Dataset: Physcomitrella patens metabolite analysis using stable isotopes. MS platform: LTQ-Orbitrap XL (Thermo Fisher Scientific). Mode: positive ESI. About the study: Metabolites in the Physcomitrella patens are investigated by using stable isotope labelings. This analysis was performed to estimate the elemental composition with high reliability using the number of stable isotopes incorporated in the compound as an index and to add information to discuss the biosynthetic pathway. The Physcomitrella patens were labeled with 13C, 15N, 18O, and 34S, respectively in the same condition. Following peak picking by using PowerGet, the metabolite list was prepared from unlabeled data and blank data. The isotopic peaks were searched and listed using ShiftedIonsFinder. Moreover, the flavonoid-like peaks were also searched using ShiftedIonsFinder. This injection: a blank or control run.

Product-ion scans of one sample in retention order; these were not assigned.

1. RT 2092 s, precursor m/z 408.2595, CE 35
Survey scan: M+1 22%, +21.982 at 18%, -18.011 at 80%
# ProductMz	Rel. Int.
390.2842	100
344.9707	56
366.9370	21
391.2858	16
328.6849	14
123.0850	11
141.1664	9
334.1548	8
263.2568	7
148.1380	7
246.2565	6
385.8806	6
323.3686	5
346.0969	5
227.2325	4
236.1496	4
143.0861	4

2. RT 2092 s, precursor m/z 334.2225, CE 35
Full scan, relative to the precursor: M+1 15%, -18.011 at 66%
# ProductMz	Rel. Int.
289.0562	100
316.2092	56
270.8352	56
325.9518	36
317.1158	34
113.0453	27
313.7057	27
123.1053	19
171.2175	19
292.9375	19
213.1731	15
298.3715	15
287.9891	14
101.0232	13
259.9106	13
115.0877	13
253.0956	13
257.1551	12
186.9965	10
165.1597	10
141.0687	8
229.0828	7
137.0471	6
214.8552	5
290.0266	5
120.9789	5
175.0927	5
264.0646	5
157.0903	5
243.2395	4
139.1533	4
255.2841	4

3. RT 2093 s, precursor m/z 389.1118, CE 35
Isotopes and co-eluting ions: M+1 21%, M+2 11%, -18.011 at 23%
# ProductMz	Rel. Int.
296.9901	100
324.9680	30
371.2764	22
326.0962	15
343.9998	14
149.0316	13
342.9057	9
223.1853	9
348.0162	8
166.9916	6
285.3170	5

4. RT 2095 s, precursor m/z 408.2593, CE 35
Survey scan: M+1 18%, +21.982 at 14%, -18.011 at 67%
# ProductMz	Rel. Int.
390.4769	100
366.8181	16
344.8825	13
363.0438	11
281.9886	7
344.2763	6
270.2335	6
328.9038	6
210.8721	5
328.1393	5
326.7351	5
362.0476	5
140.9782	5

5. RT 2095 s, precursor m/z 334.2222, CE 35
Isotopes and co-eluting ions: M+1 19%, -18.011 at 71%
# ProductMz	Rel. Int.
289.0728	100
270.7362	55
316.8549	49
315.8836	27
111.0735	23
113.0976	22
288.1454	20
139.1832	19
293.0607	19
215.1024	16
157.0554	13
253.2401	12
171.1848	10
179.0497	9
260.2492	9
213.2713	8
293.7636	8
230.7946	8
137.0540	7
153.1187	7
180.0308	6
99.0795	6
241.2575	6
187.0739	6
212.0397	5
228.9879	5
96.8886	5
122.9877	5
249.0535	5
154.9787	5

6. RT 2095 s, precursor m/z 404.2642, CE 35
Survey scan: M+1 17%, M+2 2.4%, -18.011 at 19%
# ProductMz	Rel. Int.
341.1168	100
358.9848	44
385.9109	15
323.1466	9
340.3204	7
357.8744	6
299.0099	6
171.0899	5
168.9751	5
362.9074	5
325.1585	5
195.0840	5
165.1298	4
286.9164	4

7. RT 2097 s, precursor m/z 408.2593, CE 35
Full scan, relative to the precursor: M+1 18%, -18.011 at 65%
# ProductMz	Rel. Int.
390.3628	100
344.9922	80
366.8009	42
363.0195	33
137.1639	26
361.7693	15
325.9838	12
123.1216	12
287.2352	10
188.9133	9
391.2291	9
155.0679	9
327.0276	8
291.0003	8
384.9887	6
284.8281	6
350.2736	6
373.0714	6
372.1105	5
171.1335	5
365.8261	5
299.3358	5
277.7970	4
378.3675	4
161.1566	4
151.0859	4
118.9581	4

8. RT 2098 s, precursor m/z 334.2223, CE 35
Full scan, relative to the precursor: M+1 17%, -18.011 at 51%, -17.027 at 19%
# ProductMz	Rel. Int.
289.1603	100
316.0581	58
317.0911	45
113.1093	36
260.0556	24
110.9103	20
253.2210	19
99.0213	16
256.2337	15
293.0554	14
139.0548	13
157.1725	12
257.1732	12
229.0971	11
215.0508	10
313.8507	10
213.2424	9
325.2481	8
185.0283	8
109.1126	7
171.1923	7
137.9750	7
322.3960	7
161.0597	6
299.3302	6
100.9922	5
179.1550	5
319.1726	5
175.0342	5
142.9800	4
298.2121	4

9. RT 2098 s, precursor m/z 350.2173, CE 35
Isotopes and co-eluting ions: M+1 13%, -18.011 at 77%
# ProductMz	Rel. Int.
332.0310	100
304.9241	67
341.1300	58
276.0211	46
286.9728	27
110.9951	24
309.0239	23
269.3255	23
235.2438	14
333.0509	13
334.1760	12
141.0843	10
322.8831	10
321.0103	9
262.1600	9
347.1717	8
289.1953	8
237.1457	8
179.1609	8
306.2475	7
187.1603	7
151.1076	6
166.9785	6
139.1794	6
281.3467	6
226.9451	5
335.2185	5
181.1146	5
286.2010	5
315.1550	4
205.8809	4

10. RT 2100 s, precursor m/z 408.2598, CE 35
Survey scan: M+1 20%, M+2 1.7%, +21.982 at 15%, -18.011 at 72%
# ProductMz	Rel. Int.
390.4021	100
345.0270	51
366.8741	28
123.0139	14
363.2704	10
343.8386	9
193.0624	9
399.2025	7
251.0791	6
311.1459	6
326.8755	5
139.0929	5
145.1450	5
206.9237	4
262.2381	4
279.0760	4
308.3280	4
372.7242	4
278.0284	4

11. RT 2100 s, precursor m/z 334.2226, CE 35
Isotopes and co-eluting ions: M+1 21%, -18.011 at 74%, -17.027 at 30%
# ProductMz	Rel. Int.
288.9335	100
316.1069	87
270.9803	49
317.1861	43
123.1149	29
260.0212	25
253.1006	20
100.9887	17
287.9525	17
97.0780	14
157.0451	13
293.0536	12
327.8860	12
230.7745	12
153.0785	12
111.0308	10
275.9865	10
299.1384	9
229.9622	9
136.9118	8
177.1804	7
151.1830	7
314.2629	6
305.9513	5
212.7562	5
257.1483	4

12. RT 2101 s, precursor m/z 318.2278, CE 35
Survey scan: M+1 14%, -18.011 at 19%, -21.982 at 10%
# ProductMz	Rel. Int.
273.0275	100
254.9363	74
300.1796	53
159.0231	24
277.0094	24
301.0427	18
282.3253	17
239.2031	16
215.1776	14
237.0692	14
95.0262	9
283.0779	9
251.2294	6
274.2527	5
178.8489	5
291.3464	5
221.1554	4

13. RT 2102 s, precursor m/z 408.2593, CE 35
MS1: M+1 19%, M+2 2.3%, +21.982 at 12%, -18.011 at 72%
# ProductMz	Rel. Int.
390.3674	100
344.9135	42
363.3344	16
391.2483	12
151.0953	10
399.2508	8
395.8845	8
141.1245	8
367.0554	8
179.2072	8
365.2161	7
276.1634	5
311.1187	5
286.9167	5
172.0978	5
223.2377	5
352.0272	4
372.7538	4
361.2193	4
327.0552	4
181.0187	4

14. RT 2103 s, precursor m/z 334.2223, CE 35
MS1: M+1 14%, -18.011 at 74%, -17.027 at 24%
# ProductMz	Rel. Int.
288.8997	100
316.1504	96
271.1536	58
123.0885	42
113.1280	36
287.9592	29
101.1300	26
212.9609	21
253.0959	20
292.7937	20
111.0832	20
291.0603	15
257.1542	13
140.9854	12
215.1472	11
316.9450	11
192.7912	9
136.8368	9
97.0638	9
241.1733	8
320.9334	8
260.2738	8
125.1138	7
303.7848	7
175.1638	7
195.2281	7
169.1021	6
109.0711	6
207.1691	6
99.0393	6
102.0555	5
307.2970	5
229.7637	5
237.2782	4
278.2536	4

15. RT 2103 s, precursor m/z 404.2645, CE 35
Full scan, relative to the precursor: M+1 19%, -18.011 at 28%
# ProductMz	Rel. Int.
341.2476	100
358.6732	47
323.0938	30
386.1256	19
359.3094	18
169.1785	15
325.2681	14
281.0323	10
123.0295	10
363.2083	8
368.1040	8
137.1378	7
354.7393	7
307.1943	7
242.8281	6
270.9189	6
186.8243	6
155.1748	5
265.1317	5
357.7603	5
282.9535	5
298.8997	5
223.1512	5
356.3239	5
266.9884	4
316.0625	4

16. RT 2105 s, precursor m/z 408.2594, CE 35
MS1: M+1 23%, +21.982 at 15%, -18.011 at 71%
# ProductMz	Rel. Int.
390.3666	100
344.9948	34
367.1328	18
391.1138	18
363.1170	17
362.2690	12
123.0049	12
278.2693	11
372.1631	9
157.1737	9
332.1309	9
334.1871	8
141.1850	8
181.1284	6
350.2534	5
215.0174	4
163.1555	4
303.0809	4

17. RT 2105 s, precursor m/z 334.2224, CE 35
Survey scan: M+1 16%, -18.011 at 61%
# ProductMz	Rel. Int.
316.2475	100
288.8016	71
270.9134	53
113.0435	33
270.0825	30
123.1470	19
293.1750	18
140.8825	18
317.1555	17
287.9083	16
167.0824	13
98.9993	12
157.0299	12
219.1216	11
152.9036	11
110.9972	10
283.1367	10
139.1434	9
115.0600	8
313.7017	7
170.8773	7
291.2076	7
207.2215	6
252.0696	6
121.0005	6
274.1051	5
296.2683	5
259.0737	5
298.9378	5
254.9684	4
313.0012	4
325.9086	4

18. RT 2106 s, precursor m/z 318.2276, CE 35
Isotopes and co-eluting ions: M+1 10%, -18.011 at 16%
# ProductMz	Rel. Int.
254.9141	100
272.9399	89
300.3543	71
272.2774	34
301.1396	33
215.1619	27
237.0468	21
274.0126	18
276.8109	18
97.1086	15
159.1135	14
295.6916	13
179.2163	13
308.7318	13
155.0796	13
309.9175	7
239.0995	6
141.1404	5
126.9304	5
199.0434	5
297.2826	5
253.1829	4

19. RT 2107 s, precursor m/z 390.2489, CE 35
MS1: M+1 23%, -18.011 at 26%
# ProductMz	Rel. Int.
149.1164	100
278.9939	43
167.0599	16
373.3986	8
298.9998	6
328.0957	5

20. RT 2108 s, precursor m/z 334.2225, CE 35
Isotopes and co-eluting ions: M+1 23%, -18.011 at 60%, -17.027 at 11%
# ProductMz	Rel. Int.
270.9601	100
316.1438	72
289.1013	62
113.1102	46
317.1386	33
123.0524	31
199.2027	23
260.2246	17
254.8508	16
171.1089	14
157.1491	12
97.0631	12
293.0121	11
234.0383	11
313.1891	10
290.1787	10
250.1298	10
227.2448	9
172.1449	8
273.1709	8
298.1798	7
213.2092	7
273.9095	7
180.9218	7
306.1802	7
115.0548	7
277.3123	6
261.7859	6
166.0973	6
221.8763	5
215.1692	5
152.9848	4
133.1412	4
298.8222	4
212.2076	4
195.1690	4

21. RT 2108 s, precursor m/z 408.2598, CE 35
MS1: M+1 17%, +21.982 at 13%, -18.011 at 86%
# ProductMz	Rel. Int.
390.4160	100
366.7232	20
345.1387	17
391.4044	14
139.0639	13
393.8212	12
363.1551	11
389.4246	9
361.7361	8
355.3461	7
318.8746	7
169.1627	7
286.3318	6
141.1160	6
310.3366	6
398.9678	6
276.1889	5
373.7605	5
137.1539	4
157.0609	4
330.2545	4

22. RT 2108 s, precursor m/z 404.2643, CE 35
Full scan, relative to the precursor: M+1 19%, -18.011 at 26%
# ProductMz	Rel. Int.
341.3333	100
359.0103	59
340.6786	33
385.9828	28
323.1251	15
387.1717	13
324.9768	10
267.2798	8
300.9883	8
223.2115	8
139.1620	7
240.9393	7
312.7465	6
357.6998	6
282.9041	6
141.1476	6
213.1841	6
355.0251	5
330.1048	5
167.1436	5
307.2943	4
362.2601	4
195.1712	4
207.1569	4
209.2097	4
314.9081	4

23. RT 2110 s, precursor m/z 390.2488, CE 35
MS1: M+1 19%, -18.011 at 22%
# ProductMz	Rel. Int.
149.1075	100
279.0774	28
167.0698	25
298.8947	14
260.8789	11
372.9570	7
328.0620	7
260.0148	6
346.1218	5
373.7877	5
349.9542	4

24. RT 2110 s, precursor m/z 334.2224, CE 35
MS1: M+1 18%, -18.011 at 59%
# ProductMz	Rel. Int.
315.9861	100
288.7106	93
113.1277	77
271.0371	56
111.1373	18
171.1829	16
100.9737	13
219.1058	13
229.1443	12
139.0405	11
215.0714	10
125.0968	9
141.0845	8
153.0554	8
149.1414	8
194.9923	8
276.9823	7
238.7583	7
260.2220	7
230.9335	6
248.7910	6
156.9385	6
275.1506	5
181.0564	5
257.0490	5
107.0197	5
130.8686	4

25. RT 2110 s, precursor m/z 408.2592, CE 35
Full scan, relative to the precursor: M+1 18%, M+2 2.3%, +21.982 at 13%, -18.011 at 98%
# ProductMz	Rel. Int.
390.3679	100
344.7365	35
345.4210	17
363.1690	16
366.9088	16
385.1433	16
137.1403	12
372.1320	12
123.1475	11
327.1163	10
125.0606	7
155.1455	7
214.9785	6
141.0204	6
389.0770	6
248.1745	6
333.6630	5
239.1447	5
334.3182	5
136.1010	4
349.8117	4
303.2720	4

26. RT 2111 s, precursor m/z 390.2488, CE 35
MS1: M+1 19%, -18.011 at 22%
# ProductMz	Rel. Int.
327.1208	100
344.9379	77
372.0309	38
297.9822	29
308.9720	27
343.9857	25
355.1588	17
151.1850	17
297.0861	16
181.1043	15
167.0962	15
367.7136	14
191.0178	14
183.1907	14
330.2255	13
155.0442	13
349.1725	13
149.1944	12
284.9222	11
346.3477	10
139.0173	10
354.0512	9
381.0711	9
179.1440	8
165.1570	8
266.9623	8
372.9742	7
378.3640	7
224.1889	6
125.0369	6
222.2713	6
326.3828	6
157.0548	6
299.0746	6
137.0904	6
287.3329	6

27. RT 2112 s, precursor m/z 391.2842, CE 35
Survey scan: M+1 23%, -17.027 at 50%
# ProductMz	Rel. Int.
149.0966	100
279.0695	37
166.9932	27
373.1313	17
299.1237	7
328.0410	6
345.1378	5

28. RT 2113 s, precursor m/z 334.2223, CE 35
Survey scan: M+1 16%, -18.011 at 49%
# ProductMz	Rel. Int.
288.9897	100
113.0167	73
270.9395	51
316.0595	45
313.2014	22
292.9662	21
260.0721	19
320.2040	18
123.0240	17
99.0829	12
111.1327	11
253.0401	11
97.1195	11
294.1887	10
101.0733	9
325.7392	9
270.1891	8
307.2460	8
187.0133	7
213.1505	7
233.2064	7
298.7848	6
306.0522	6
171.1192	5
229.0913	5
317.2466	5
186.1490	5
164.9579	5
255.0903	5
284.9439	4
125.0635	4
318.7587	4
287.8121	4

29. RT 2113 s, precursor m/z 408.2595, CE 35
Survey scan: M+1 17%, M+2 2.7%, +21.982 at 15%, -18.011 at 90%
# ProductMz	Rel. Int.
344.8547	100
389.8944	31
363.0229	29
326.9523	19
157.0006	19
367.0236	19
295.3649	14
210.2528	12
362.0207	11
260.2840	10
161.1293	9
328.8242	9
345.7004	8
393.0446	8
307.3640	8
349.1852	7
371.9572	6
313.0363	6
372.9302	6
399.0063	6
385.0762	6
239.2477	6
154.9928	6
395.9277	5
186.9555	5
358.0830	5
214.1011	4
158.9536	4

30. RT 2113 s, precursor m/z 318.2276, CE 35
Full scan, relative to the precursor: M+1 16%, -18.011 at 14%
# ProductMz	Rel. Int.
273.1251	100
214.9646	52
255.1329	46
301.1133	39
300.3241	39
276.9662	37
237.1566	30
282.2062	18
239.0002	18
97.0334	16
179.0736	15
283.0654	12
95.0479	9
123.0972	9
143.1303	8
177.1436	8
101.1144	8
153.1265	8
268.9850	8
158.9125	8
157.0597	7
154.9488	7
141.1199	6
226.2362	6
290.1100	5
115.0408	5
265.1977	4
243.3048	4

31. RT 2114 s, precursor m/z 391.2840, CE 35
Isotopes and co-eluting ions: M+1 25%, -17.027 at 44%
# ProductMz	Rel. Int.
149.0680	100
278.9239	41
327.0067	36
167.0870	31
298.1249	23
297.0757	19
373.0953	19
299.0348	18
345.0517	16
371.9418	14
309.2019	12
123.1280	8
346.0573	7
328.0455	6
349.8411	6
330.1559	6
344.3867	6
374.2695	6
168.0185	5
151.0945	5
355.1026	5
169.1708	5
181.0563	5
150.0102	4
347.0677	4

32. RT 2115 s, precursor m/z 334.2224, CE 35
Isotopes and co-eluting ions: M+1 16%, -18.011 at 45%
# ProductMz	Rel. Int.
288.9171	100
316.1710	89
271.0086	53
113.1105	50
111.1409	47
287.9540	30
324.7727	30
153.0488	19
317.1931	18
214.9496	18
137.0163	16
313.7692	16
171.0724	14
298.8036	13
297.8096	12
96.9857	11
293.1229	11
306.3148	11
253.0828	11
255.2015	10
260.1514	10
125.1325	10
284.9542	9
100.9380	9
180.1037	7
262.7535	7
156.9588	7
98.9592	7
128.9415	6
277.2146	6
290.3023	6
274.2133	6
187.2139	6
254.0919	6
250.0473	5
169.1276	5

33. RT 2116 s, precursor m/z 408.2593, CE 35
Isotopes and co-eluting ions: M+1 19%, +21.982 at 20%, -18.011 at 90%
# ProductMz	Rel. Int.
390.2672	100
345.2148	33
362.9054	24
391.0284	15
371.9207	12
361.9004	12
366.8454	11
327.1573	10
163.2090	8
350.3080	7
122.9825	7
404.3692	6
385.9303	5
277.8390	4
347.8247	4

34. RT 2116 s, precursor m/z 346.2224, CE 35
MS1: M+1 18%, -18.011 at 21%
# ProductMz	Rel. Int.
283.0611	100
301.1619	81
327.9235	24
329.0221	22
310.2319	22
304.9617	12
168.9697	11
121.0802	8
246.2189	8
183.1485	7
240.9304	7
272.7411	6
265.1996	5
310.9875	5
203.0093	5
332.0493	5
262.0190	5
119.1200	5
155.1731	5
243.1045	5
247.2907	4
251.1700	4
288.1089	4
267.2132	4
302.1855	4

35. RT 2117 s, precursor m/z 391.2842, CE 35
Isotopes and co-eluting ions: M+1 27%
# ProductMz	Rel. Int.
149.0970	100
278.9370	34
167.0169	29
373.1197	16
299.1177	6
331.3206	5
349.9166	5
328.1644	5
297.1487	4

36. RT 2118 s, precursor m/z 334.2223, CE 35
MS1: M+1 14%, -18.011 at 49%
# ProductMz	Rel. Int.
316.0873	100
289.1378	54
113.1182	39
271.0664	23
288.2372	23
259.8633	20
325.1497	19
252.9105	18
293.0328	15
317.0054	14
279.0109	12
212.8586	9
195.0296	8
215.1234	7
157.1096	7
135.0681	7
108.9274	7
156.0676	6
243.1784	6
232.2186	6
306.2430	6
139.1755	5
270.1178	5
226.1878	5
122.9751	5
100.9679	5
310.9392	4

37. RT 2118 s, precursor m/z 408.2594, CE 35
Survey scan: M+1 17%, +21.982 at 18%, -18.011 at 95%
# ProductMz	Rel. Int.
390.3333	100
362.7138	44
344.7789	26
366.7261	17
327.3589	12
391.0943	11
155.0749	9
381.3084	6
370.1327	6
278.1595	6
311.1959	5
345.4066	5
372.3573	5
348.1767	5
306.3734	4
142.9492	4
184.8862	4
254.2356	4
141.0013	4

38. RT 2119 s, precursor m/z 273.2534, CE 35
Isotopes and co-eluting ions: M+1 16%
# ProductMz	Rel. Int.
228.1773	100
255.0842	15

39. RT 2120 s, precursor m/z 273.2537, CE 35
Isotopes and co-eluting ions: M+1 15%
# ProductMz	Rel. Int.
228.1537	100
255.1313	4

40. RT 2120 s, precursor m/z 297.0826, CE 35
# ProductMz	Rel. Int.
281.1018	100
279.1934	8
